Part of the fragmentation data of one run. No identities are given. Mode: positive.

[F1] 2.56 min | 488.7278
#Peak m/z	norm. int.
120.0800	1.00
121.0841	0.10
129.0661	0.04
175.1185	0.09
177.1008	0.12
191.1155	0.05
205.0959	0.05
231.1128	0.04
248.1377	0.04
255.1457	0.16
272.1737	0.05
276.1317	0.12
288.0821	0.08
343.2059	0.17
344.2132	0.04
359.1181	0.04
458.2348	0.10
459.2413	0.04

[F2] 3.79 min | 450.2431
#Peak m/z	norm. int.
123.0388	0.10
240.1075	0.06
311.9902	0.05
340.0567	0.05
375.1706	0.05
447.2298	0.05
447.7335	0.09
448.2378	0.05
450.2447	1.00

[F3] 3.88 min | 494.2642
#Peak m/z	norm. int.
83.0488	0.04
230.1202	0.04
313.2058	0.04
336.8841	0.05
478.2890	0.06
491.2579	0.07
494.2670	1.00

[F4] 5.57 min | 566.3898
#Peak m/z	norm. int.
129.1029	0.48
147.1143	0.07
176.1125	1.00
199.1467	0.09
209.1308	0.17
213.1637	0.17
225.1622	0.08
227.1425	0.15
227.1768	0.11
237.1642	0.06
258.1552	0.18
319.2402	0.36
320.2446	0.09
337.2524	0.81
338.2559	0.25
512.3574	0.83
513.3643	0.20
530.3696	0.06

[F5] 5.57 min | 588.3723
#Peak m/z	norm. int.
167.1095	0.01
171.1111	0.01
197.0734	0.02
293.2128	0.01
311.1531	0.02
413.2668	0.09
414.2716	0.06
431.2849	0.02
489.2974	0.02
570.3616	0.05
571.3591	0.02
588.3717	1.00

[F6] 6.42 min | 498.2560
#Peak m/z	norm. int.
86.0956	0.04
104.1062	0.19
124.9358	0.02
124.9996	0.02
184.0721	1.00
185.0742	0.06
258.1066	0.04
313.2733	0.05
437.2097	0.06
478.3290	0.06
496.3418	0.21

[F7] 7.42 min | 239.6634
#Peak m/z	norm. int.
91.0566	0.17
143.0718	0.30
151.0879	0.44
160.0694	0.15
174.0765	0.38
175.0811	0.15
181.0869	0.25
189.0960	0.31
198.0873	0.14
204.1174	0.82
218.1353	1.00
221.1110	0.13

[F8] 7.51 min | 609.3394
#Peak m/z	norm. int.
181.0795	0.07
200.9476	0.05
253.1038	0.05
319.1941	0.06
337.2112	0.05
485.2716	0.05
607.3232	0.14
609.3400	1.00

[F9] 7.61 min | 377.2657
#Peak m/z	norm. int.
79.0526	0.02
81.0681	0.02
107.0867	0.02
109.0619	0.03
112.9902	0.03
121.1009	0.07
131.0000	0.22
134.9952	0.03
149.0110	0.11
197.1231	0.02
319.1930	0.24
320.2005	0.09
321.1976	0.03
337.2050	0.29
338.2091	0.21
355.2117	0.04
375.2494	0.03
377.2666	1.00

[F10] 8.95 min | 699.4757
#Peak m/z	norm. int.
98.9834	0.06
123.0372	0.07
158.9628	0.17
184.0717	1.00
200.9552	0.06
226.9507	0.48
267.1196	0.08
437.1950	0.05
697.4174	0.05
699.4759	0.54

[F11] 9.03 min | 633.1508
#Peak m/z	norm. int.
90.9764	0.02
158.9650	0.02
216.9223	0.01
223.0647	0.02
226.9486	0.11
285.1234	0.01
286.0127	0.01
294.8698	0.01
301.0544	0.01
357.0682	0.02
359.0650	0.01
633.1498	1.00

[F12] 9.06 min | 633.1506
#Peak m/z	norm. int.
158.9669	0.10
200.9498	0.04
216.9188	0.04
224.0628	0.04
226.9507	0.29
287.0068	0.04
291.9067	0.04
293.1302	0.04
295.1577	0.04
631.4640	0.04
633.1522	1.00

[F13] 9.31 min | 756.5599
#Peak m/z	norm. int.
184.0723	0.05
216.9221	0.01
226.9508	0.01
756.5597	1.00

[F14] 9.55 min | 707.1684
#Peak m/z	norm. int.
158.9632	0.06
184.0728	0.38
185.0738	0.12
200.9491	0.17
203.0296	0.03
216.9200	0.06
226.9507	0.10
228.9605	0.03
242.9386	0.03
252.8734	0.04
293.1406	0.03
310.9283	0.05
325.1264	0.03
336.9283	0.08
368.8863	0.05
705.4664	0.04
705.5219	0.05
707.1703	1.00

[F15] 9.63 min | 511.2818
#Peak m/z	norm. int.
90.9757	0.10
123.0408	0.05
142.9372	1.00
144.9344	0.04
158.9634	0.04
163.0725	0.03
184.8886	0.07
223.0946	0.03
226.9509	0.03
238.9035	0.03
242.8489	0.04
256.2641	0.18
283.2627	0.10
284.2748	0.03
311.2955	0.04
447.3416	0.03
508.5883	0.03
509.2562	0.10

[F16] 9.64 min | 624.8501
#Peak m/z	norm. int.
158.9642	0.04
216.9207	0.03
226.9498	0.04
393.9678	0.02
455.9876	0.02
475.9944	0.02
477.9930	0.04
540.0068	0.11
558.0127	0.03
622.0287	1.00
623.0323	0.15

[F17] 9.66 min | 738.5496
#Peak m/z	norm. int.
90.9755	0.01
128.9543	0.01
158.9607	0.01
164.9184	0.03
179.0709	0.01
184.0721	0.01
200.9523	0.02
216.9215	0.02
226.9499	0.03
237.1087	0.01
243.9374	0.01
264.9273	0.01
267.1172	0.01
271.1122	0.01
336.9258	0.01
597.4833	0.01
684.4861	0.01
738.5505	1.00

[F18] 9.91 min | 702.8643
#Peak m/z	norm. int.
90.9768	0.06
123.0395	0.04
158.9629	0.32
174.9493	0.03
177.0912	0.03
184.0714	0.16
197.0750	0.04
200.9497	0.13
216.9223	0.03
226.9503	1.00
227.9534	0.03
237.1132	0.03
294.8719	0.03
294.9404	0.07
302.8990	0.04
362.8517	0.04
362.9247	0.15
430.9071	0.04

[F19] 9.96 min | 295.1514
#Peak m/z	norm. int.
90.9762	1.00
123.0406	0.06
158.9618	0.34
179.0681	0.10
184.8878	0.07
226.9507	0.13
235.0937	0.04
237.1098	0.14
293.1359	0.05
293.1716	0.08

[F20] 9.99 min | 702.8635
#Peak m/z	norm. int.
90.9762	0.11
158.9636	0.22
184.0724	0.09
195.0980	0.03
200.9499	0.09
209.0758	0.04
216.9199	0.06
226.9500	1.00
227.9539	0.03
232.9154	0.04
294.9408	0.07
336.9217	0.03
362.9261	0.13
367.1725	0.03
522.5338	0.03
645.3648	0.03
671.3834	0.14
672.3853	0.03

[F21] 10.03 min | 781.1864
#Peak m/z	norm. int.
90.9756	0.03
146.9794	0.07
158.9633	0.07
184.0725	1.00
185.0737	0.05
200.9511	0.11
216.9216	0.06
223.0925	0.03
226.9494	0.17
310.9254	0.06
336.9260	0.04
362.9237	0.04
368.8864	0.03
378.9135	0.03
723.5070	0.04
777.5570	0.03
779.5256	0.02
781.1888	0.46

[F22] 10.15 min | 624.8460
#Peak m/z	norm. int.
90.9773	0.02
158.9625	0.08
200.9518	0.10
216.9223	0.14
218.9206	0.04
226.9492	0.24
352.8984	0.02
455.9884	0.05
475.9907	0.03
477.9899	0.04
540.0027	0.09
558.0171	0.04
622.0280	1.00
623.0318	0.13

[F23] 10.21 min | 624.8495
#Peak m/z	norm. int.
90.9752	0.03
158.9624	0.09
197.0750	0.03
200.9517	0.11
216.9209	0.17
218.9214	0.04
226.9504	0.23
393.9690	0.03
455.9847	0.03
475.9883	0.04
477.9905	0.04
540.0052	0.14
541.0015	0.02
558.0240	0.04
621.4263	0.03
622.0291	1.00
623.0298	0.16

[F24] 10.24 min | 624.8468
#Peak m/z	norm. int.
90.9764	0.04
158.9628	0.09
200.9512	0.08
216.9221	0.17
218.9182	0.06
226.9504	0.23
352.8998	0.03
393.9680	0.02
413.9773	0.02
415.9645	0.02
476.0004	0.03
477.9895	0.04
540.0056	0.06
541.0099	0.02
558.0171	0.04
622.0274	1.00
623.0319	0.21

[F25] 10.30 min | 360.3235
#Peak m/z	norm. int.
90.9754	1.00
158.9622	0.61
226.9485	0.16
340.2351	0.06

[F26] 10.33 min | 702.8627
#Peak m/z	norm. int.
90.9751	0.07
137.0556	0.03
158.9625	0.20
184.0729	0.02
200.9507	0.04
216.9232	0.04
226.9507	1.00
227.9536	0.05
255.1177	0.03
294.9354	0.08
362.9259	0.17
430.9133	0.03
699.4937	0.05
699.9893	0.03
700.5014	0.03

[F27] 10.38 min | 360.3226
#Peak m/z	norm. int.
90.9757	1.00
158.9628	0.69
226.9494	0.35

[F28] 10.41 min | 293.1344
#Peak m/z	norm. int.
90.9752	1.00
123.0388	0.05
123.0812	0.05
158.9631	0.50
163.0717	0.06
179.0668	0.27
226.9507	0.11
235.0912	0.04
237.1081	0.05
291.1581	0.05

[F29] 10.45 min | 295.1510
#Peak m/z	norm. int.
90.9763	1.00
91.9801	0.05
158.9636	0.25
179.0653	0.11
226.9525	0.07
237.1043	0.09
293.1366	0.06
295.1483	0.12

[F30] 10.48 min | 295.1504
#Peak m/z	norm. int.
90.9752	1.00
123.0424	0.07
135.0004	0.05
158.9626	0.56
179.0669	0.14
181.0824	0.07
195.0950	0.06
205.0824	0.04
226.9495	0.10
235.1276	0.06
237.1077	0.29
293.1027	0.04
293.1360	0.08
295.1543	0.06

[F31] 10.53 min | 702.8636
#Peak m/z	norm. int.
90.9755	0.06
153.0499	0.02
158.9622	0.29
179.0663	0.02
200.9502	0.03
211.0930	0.02
216.9222	0.05
226.9498	1.00
227.9543	0.04
294.9368	0.06
362.9261	0.22
430.9124	0.06
671.3947	0.03

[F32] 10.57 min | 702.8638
#Peak m/z	norm. int.
90.9751	0.06
158.9630	0.28
200.9488	0.05
209.1097	0.02
216.9216	0.02
226.9502	1.00
227.9526	0.03
228.9543	0.04
294.9360	0.05
298.9710	0.02
362.9243	0.16
430.9108	0.07
700.6049	0.03

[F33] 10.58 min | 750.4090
#Peak m/z	norm. int.
158.9630	0.02
200.9501	0.02
216.9214	0.05
226.9504	0.09
693.3499	0.03
709.3806	1.00
710.3840	0.51
711.3813	0.57
712.3834	0.19
713.3892	0.03

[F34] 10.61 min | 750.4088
#Peak m/z	norm. int.
216.9224	0.03
226.9509	0.04
709.3827	1.00
710.3857	0.50
711.3827	0.56
712.3840	0.20
713.3877	0.03

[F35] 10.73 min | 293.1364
#Peak m/z	norm. int.
90.9755	1.00
123.0381	0.06
158.9625	0.53
163.0733	0.04
179.0655	0.13
226.9509	0.10
235.1292	0.10
237.1095	0.16
291.1482	0.05
293.1359	0.13

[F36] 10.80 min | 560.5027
#Peak m/z	norm. int.
90.9765	0.05
123.0397	0.03
137.0570	0.04
150.9991	0.02
158.9628	0.14
159.9651	0.01
162.9979	0.03
200.9535	0.03
216.9204	0.10
218.9188	0.14
226.9505	0.11
227.9495	0.02
239.1281	0.02
255.1247	0.02
289.1620	0.02
557.2889	0.02
557.4960	0.02
560.5026	1.00

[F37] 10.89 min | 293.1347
#Peak m/z	norm. int.
90.9756	1.00
123.0807	0.04
158.9627	0.34
179.0668	0.19
195.0996	0.03
221.1165	0.04
226.9512	0.05
233.0797	0.03
235.0923	0.05
235.1302	0.04
237.1077	0.13

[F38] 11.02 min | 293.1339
#Peak m/z	norm. int.
90.9756	1.00
123.0391	0.03
156.9865	0.04
158.9625	0.42
163.0704	0.03
179.0684	0.12
221.0797	0.03
226.9545	0.06
237.1065	0.08
291.1578	0.07
293.1354	0.07

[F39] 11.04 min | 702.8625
#Peak m/z	norm. int.
90.9742	0.05
158.9624	0.21
216.9212	0.02
226.9496	1.00
227.9523	0.05
294.9373	0.05
362.9251	0.15
430.9137	0.04

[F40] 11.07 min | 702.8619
#Peak m/z	norm. int.
90.9749	0.05
158.9627	0.22
216.9221	0.02
226.9497	1.00
227.9551	0.04
294.9360	0.06
362.9242	0.16
430.9117	0.05

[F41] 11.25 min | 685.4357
#Peak m/z	norm. int.
685.4357	1.00

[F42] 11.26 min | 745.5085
#Peak m/z	norm. int.
83.0593	1.00
84.0625	0.08
90.9743	0.04
123.0414	0.04
158.9632	0.13
200.9506	0.53
216.9194	0.06
226.9506	0.36
268.9599	0.05
294.9354	0.04
336.9261	0.25
362.9261	0.06
404.9150	0.09
472.9023	0.06
685.4361	0.27
686.4387	0.12
709.3845	0.13
743.6748	0.03

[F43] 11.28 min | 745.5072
#Peak m/z	norm. int.
83.0593	1.00
90.9746	0.05
123.0407	0.04
158.9637	0.10
200.9508	0.74
216.9222	0.11
226.9510	0.46
237.1058	0.05
253.1400	0.05
268.9569	0.05
272.9688	0.05
336.9257	0.39
404.9133	0.13
430.9109	0.05
472.9012	0.07
685.4372	0.19
686.4391	0.10
709.3798	0.13

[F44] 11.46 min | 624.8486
#Peak m/z	norm. int.
80.9474	0.04
90.9757	0.11
123.0386	0.04
137.0554	0.04
158.9635	0.32
195.0982	0.03
200.9505	0.16
216.9220	0.39
218.9206	0.12
226.9521	0.68
352.8954	0.06
393.9682	0.04
455.9899	0.03
475.9933	0.04
540.0054	0.11
558.0218	0.04
622.0292	1.00
623.0303	0.13

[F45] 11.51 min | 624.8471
#Peak m/z	norm. int.
90.9751	0.09
158.9624	0.33
179.0662	0.03
200.9503	0.13
216.9218	0.34
218.9188	0.10
226.9499	0.62
227.9547	0.03
237.1099	0.05
284.9091	0.03
336.9278	0.04
362.9263	0.04
413.9775	0.04
540.0089	0.11
558.0219	0.03
621.3937	0.04
622.0276	1.00
623.0300	0.18

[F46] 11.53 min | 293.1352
#Peak m/z	norm. int.
90.9757	1.00
158.9632	0.32
179.0699	0.05
223.0927	0.03
226.9501	0.10
235.0916	0.06
235.1317	0.03
237.1090	0.06
291.1559	0.05
291.1848	0.03

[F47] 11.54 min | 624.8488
#Peak m/z	norm. int.
90.9756	0.14
123.0401	0.06
132.9850	0.04
137.0557	0.03
158.9624	0.34
200.9520	0.19
216.9212	0.37
218.9198	0.13
226.9506	0.71
227.9552	0.04
352.8969	0.03
354.8916	0.03
477.9888	0.03
540.0165	0.07
558.0200	0.03
622.0298	1.00
623.0325	0.14
623.3395	0.03

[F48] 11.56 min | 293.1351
#Peak m/z	norm. int.
90.9755	1.00
158.9615	0.31
179.0677	0.07
181.0818	0.03
205.0818	0.03
226.9485	0.13
235.0914	0.05
235.1340	0.04
237.1067	0.02
238.1158	0.03
274.1938	0.04
291.1529	0.02
293.1343	0.05

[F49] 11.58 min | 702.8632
#Peak m/z	norm. int.
90.9755	0.04
158.9625	0.23
226.9499	1.00
227.9512	0.03
294.9365	0.04
362.9234	0.13
430.9158	0.05

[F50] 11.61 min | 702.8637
#Peak m/z	norm. int.
90.9763	0.06
158.9625	0.23
226.9498	1.00
227.9549	0.04
294.9376	0.07
362.9255	0.14
430.9131	0.06

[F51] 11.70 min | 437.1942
#Peak m/z	norm. int.
90.9759	0.11
121.0617	0.09
123.0401	0.11
162.9960	0.28
179.0685	0.08
179.1020	0.07
181.0803	0.08
195.0988	0.08
211.0923	0.06
223.0931	0.07
237.1037	0.06
239.0963	0.08
253.1029	0.08
279.1231	0.06
293.1389	0.09
309.1284	0.06
435.1843	0.08
437.1925	1.00

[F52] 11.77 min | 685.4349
#Peak m/z	norm. int.
123.0404	0.06
135.0027	0.03
158.9627	0.09
159.0362	0.03
181.0834	0.05
200.9515	0.09
216.9203	0.08
218.9193	0.05
226.9492	0.25
237.1079	0.04
253.1063	0.03
295.1540	0.04
311.1429	0.03
329.1555	0.03
362.9214	0.03
683.6101	0.03
683.6501	0.04
685.4357	1.00

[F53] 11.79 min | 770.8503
#Peak m/z	norm. int.
90.9755	0.03
158.9630	0.18
226.9505	1.00
227.9545	0.04
294.9374	0.07
362.9259	0.23
430.9129	0.13
498.9023	0.03

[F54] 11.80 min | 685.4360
#Peak m/z	norm. int.
90.9763	0.03
123.0398	0.06
125.0217	0.02
137.0584	0.02
158.9616	0.05
197.0779	0.05
200.9529	0.03
211.0983	0.02
216.9216	0.05
226.9505	0.27
237.1077	0.03
253.1015	0.05
255.1173	0.03
276.9532	0.02
336.9297	0.03
343.2270	0.03
683.6354	0.04
685.4368	1.00

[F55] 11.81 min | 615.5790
#Peak m/z	norm. int.
90.9749	0.04
123.0426	0.04
137.0550	0.03
158.9624	0.06
172.9803	0.03
175.0322	0.02
181.0838	0.03
195.0962	0.03
197.0743	0.03
200.9518	0.07
205.0434	0.05
216.9207	0.05
226.9489	0.11
231.0651	0.03
237.1068	0.04
343.2261	0.02
612.4099	0.02
615.5806	1.00

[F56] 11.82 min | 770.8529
#Peak m/z	norm. int.
90.9746	0.05
158.9629	0.20
226.9506	1.00
227.9526	0.03
294.9377	0.06
362.9254	0.23
363.9301	0.04
430.9165	0.16

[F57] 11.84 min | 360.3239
#Peak m/z	norm. int.
90.9760	1.00
158.9643	0.62
176.9734	0.03
226.9517	0.17

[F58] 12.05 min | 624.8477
#Peak m/z	norm. int.
80.9476	0.04
90.9750	0.07
132.9854	0.02
158.9624	0.21
200.9510	0.23
216.9214	0.26
218.9197	0.10
226.9492	0.42
227.9556	0.04
336.9267	0.04
352.9003	0.02
393.9647	0.04
475.9896	0.03
477.9930	0.04
540.0069	0.08
558.0181	0.05
622.0284	1.00
623.0297	0.13

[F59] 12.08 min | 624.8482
#Peak m/z	norm. int.
90.9758	0.05
123.0389	0.03
158.9632	0.16
200.9514	0.18
216.9212	0.22
218.9182	0.10
226.9501	0.34
336.9282	0.04
352.9006	0.06
383.3299	0.02
415.9761	0.02
455.9905	0.02
475.9939	0.02
477.9889	0.04
540.0049	0.08
558.0134	0.03
622.0284	1.00
623.0269	0.14

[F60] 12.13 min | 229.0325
#Peak m/z	norm. int.
144.9808	0.07
146.9793	0.04
162.9916	1.00
163.9943	0.05
164.9897	0.56
165.9930	0.02
172.9871	0.49
173.9899	0.04
174.9852	0.31
227.0347	0.03

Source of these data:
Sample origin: Mus musculus
Instrument: maXis
Study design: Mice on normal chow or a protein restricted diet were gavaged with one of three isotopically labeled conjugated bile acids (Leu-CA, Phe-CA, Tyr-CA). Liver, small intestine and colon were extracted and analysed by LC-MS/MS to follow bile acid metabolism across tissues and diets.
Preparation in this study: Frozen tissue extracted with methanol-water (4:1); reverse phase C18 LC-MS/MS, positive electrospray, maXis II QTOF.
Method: C18 reverse phase, ESI positive, maXis II
Sex: female
Medium: normal chow
Treatment: gavage of labeled Leu-CA
Material: small intestine
Latitude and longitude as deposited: 32.88 N, 117.23 W
Extract: methanol-water (4:1)
Data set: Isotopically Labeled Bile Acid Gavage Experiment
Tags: bile acids, stable isotope labeling
